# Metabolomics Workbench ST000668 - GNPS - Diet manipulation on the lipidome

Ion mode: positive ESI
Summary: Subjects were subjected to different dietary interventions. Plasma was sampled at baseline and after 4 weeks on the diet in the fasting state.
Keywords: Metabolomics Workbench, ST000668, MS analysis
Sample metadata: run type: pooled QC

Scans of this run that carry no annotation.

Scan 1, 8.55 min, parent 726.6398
{"peakList": [[726.6380,999],[706.6733,26],[706.5690,46],[703.5617,884],[670.6089,53],[663.5701,34],[644.5919,31],[369.3503,140],[335.2178,60]]}

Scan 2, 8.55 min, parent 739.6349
{"peakList": [[739.6342,999],[726.6378,588],[706.6816,15],[706.5720,20],[703.5614,361],[670.6105,21],[663.5669,15],[644.5963,15],[369.3504,78],[335.2173,14],[59.0625,173]]}

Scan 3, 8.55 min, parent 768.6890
{"peakList": [[768.6856,168],[739.6329,999],[726.6385,452],[703.5597,233],[369.3522,46],[88.1128,57]]}

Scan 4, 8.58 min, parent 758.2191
{"peakList": [[758.2231,999],[722.6075,55],[722.5198,7],[687.5729,12],[503.1075,104],[429.0882,69],[415.0369,39],[369.3518,85],[359.0284,60],[355.0704,37],[344.9766,9],[319.2275,7],[299.0623,126],[281.0512,14],[239.0947,24],[225.0425,11],[184.0728,83],[167.0549,8]]}

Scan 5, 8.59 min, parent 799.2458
{"peakList": [[799.2498,217],[758.5695,414],[758.2230,999],[503.1081,105],[429.0892,70],[415.0360,44],[359.0291,75],[355.0704,41],[299.0619,138],[239.0942,31],[184.0728,155],[59.0625,37]]}

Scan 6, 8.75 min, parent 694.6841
{"peakList": [[694.6793,212],[679.5677,110],[677.5549,27],[656.5833,178],[579.5349,282],[495.4401,61],[467.4062,100],[439.3717,89],[411.3478,50],[383.3105,61],[369.3505,999],[311.2238,93],[293.2105,456],[243.2112,33],[161.1306,38],[147.1157,27],[135.1161,26],[59.0625,112]]}

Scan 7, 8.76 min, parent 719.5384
{"peakList": [[719.5340,152],[701.5464,999],[694.6831,33],[656.5884,23],[579.5328,71],[372.3616,20],[371.3601,41],[370.3541,52],[369.3506,132],[333.2030,138],[293.2113,29]]}

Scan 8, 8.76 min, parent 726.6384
{"peakList": [[726.6387,999],[724.7274,7],[724.6226,318],[724.3194,8],[719.5334,61],[701.5471,215],[694.6805,8],[656.5836,7],[579.5345,14],[371.3573,16],[370.3551,23],[369.3509,142],[333.2030,10]]}

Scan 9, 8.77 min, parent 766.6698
{"peakList": [[766.6702,315],[726.6392,999],[724.6189,241],[719.5364,40],[701.5457,112],[369.3513,122],[88.1124,109]]}

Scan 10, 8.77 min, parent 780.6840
{"peakList": [[780.6860,144],[766.6681,489],[766.5699,40],[726.6381,999],[726.5604,22],[724.6244,198],[719.5290,23],[701.5510,126],[369.3525,91],[102.1285,37]]}

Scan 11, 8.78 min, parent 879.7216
{"peakList": [[876.8940,23],[829.7139,437],[780.5476,22],[766.6677,51],[726.6390,83],[185.0749,46],[184.0727,999]]}

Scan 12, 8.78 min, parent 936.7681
{"peakList": [[901.7263,96],[879.7014,999],[878.6974,507],[829.7120,48],[184.0723,123]]}
